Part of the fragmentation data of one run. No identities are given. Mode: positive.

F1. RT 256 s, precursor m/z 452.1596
51.9006 3
82.9023 5
99.0446 6
146.9173 5
183.1381 6
209.1526 7
227.1639 78
231.0686 5
251.2950 4
267.0895 9
267.2662 4
290.6880 4
291.0900 59
309.1007 100
315.6817 4
323.0418 5
327.1108 10
332.1162 5
335.1295 7
335.1660 12
335.2054 5
351.1102 36
389.2165 5
411.1299 27
429.1430 41

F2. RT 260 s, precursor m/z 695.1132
147.8900 5
185.0142 5
207.1178 6
304.3242 5
321.8789 5
341.0015 6
359.0069 14
377.0175 68
395.0283 24
401.0185 17
415.0326 11
419.0290 35
433.0491 7
435.0905 6
503.0523 12
547.0730 20
646.5630 6
649.1078 100
657.8087 6

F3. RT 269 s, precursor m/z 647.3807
57.0859 3
80.9904 3
206.1174 53
277.1903 18
335.1557 8
335.1959 9
385.8849 4
423.9961 4
425.2468 5
499.3297 6
505.3859 4
630.3539 13
647.3790 100

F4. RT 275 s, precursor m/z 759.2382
237.0453 2
255.0534 23
273.0641 14
279.0537 4
297.0647 8
381.0847 3
385.1170 3
399.0959 100
417.1064 53
435.1323 4
440.1217 3
597.1848 6

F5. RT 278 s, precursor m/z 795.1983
62.9880 4
72.0248 4
97.0287 4
139.0389 12
169.0494 4
178.9485 4
303.0489 14
439.0652 13
453.0799 9
458.2332 4
471.0923 100

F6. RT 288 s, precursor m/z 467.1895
186.8612 2
241.1199 3
275.0737 6
287.1217 3
303.1190 11
304.1227 11
305.1352 100
458.1137 2
467.1854 61

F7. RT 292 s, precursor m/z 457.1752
82.9071 3
104.0510 3
158.9967 7
291.1264 47
309.1362 6
335.1417 3
335.1764 8
335.2287 4
411.1691 100
411.2255 5
429.1781 13

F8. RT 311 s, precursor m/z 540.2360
82.8943 5
137.0597 17
138.0914 5
160.0400 5
161.0593 5
165.0788 4
166.0861 30
177.0909 7
182.0811 9
184.0963 4
189.0904 9
190.0493 5
192.0656 4
204.0655 100
206.0815 8
274.7385 4
275.0892 4
293.1130 4
315.1331 5
325.1179 98
335.1808 14
335.2202 7
343.1302 21
357.1438 24
375.1532 8
391.1952 4
508.2065 9

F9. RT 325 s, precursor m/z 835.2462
255.9662 6
268.0730 22
269.0812 6
280.0737 13
298.0522 9
298.0834 100
313.2726 6
322.0837 62
334.0831 16
346.0849 6
352.0956 11
364.0927 16
382.1050 18
390.9596 4
397.7647 5
400.1149 49
418.1242 35
474.1884 5
593.1458 7
612.2756 5
674.1328 6

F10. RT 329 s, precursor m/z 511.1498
303.0893 10
321.1008 100
335.2122 9
335.2491 15
339.1107 53
401.8365 5
465.1425 60

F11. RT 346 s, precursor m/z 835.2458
82.9044 2
256.0721 2
268.0733 22
269.0805 3
280.0734 5
298.0834 100
313.2732 3
314.2766 4
322.0835 56
334.0840 10
335.2281 2
335.2726 7
346.0822 5
352.0931 17
364.0935 14
382.1044 22
400.1147 42
417.1182 2
418.1251 33
424.1133 3
676.2403 2
746.1785 4

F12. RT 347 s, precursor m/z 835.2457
256.0734 7
268.0730 23
269.0806 3
280.0725 6
298.0835 100
313.2716 2
314.2777 3
322.0833 52
334.0836 11
335.2978 2
335.3391 7
336.2637 2
346.0836 5
352.0948 12
364.0939 12
382.1039 27
400.1147 46
418.1245 32
746.0737 3

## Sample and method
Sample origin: Rumex scutatus
Mass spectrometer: Orbitrap Fusion
Study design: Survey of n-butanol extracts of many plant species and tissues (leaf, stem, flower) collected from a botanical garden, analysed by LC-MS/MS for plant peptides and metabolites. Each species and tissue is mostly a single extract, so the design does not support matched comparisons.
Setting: botanical garden, adult live plants
Material: flower
Dataset: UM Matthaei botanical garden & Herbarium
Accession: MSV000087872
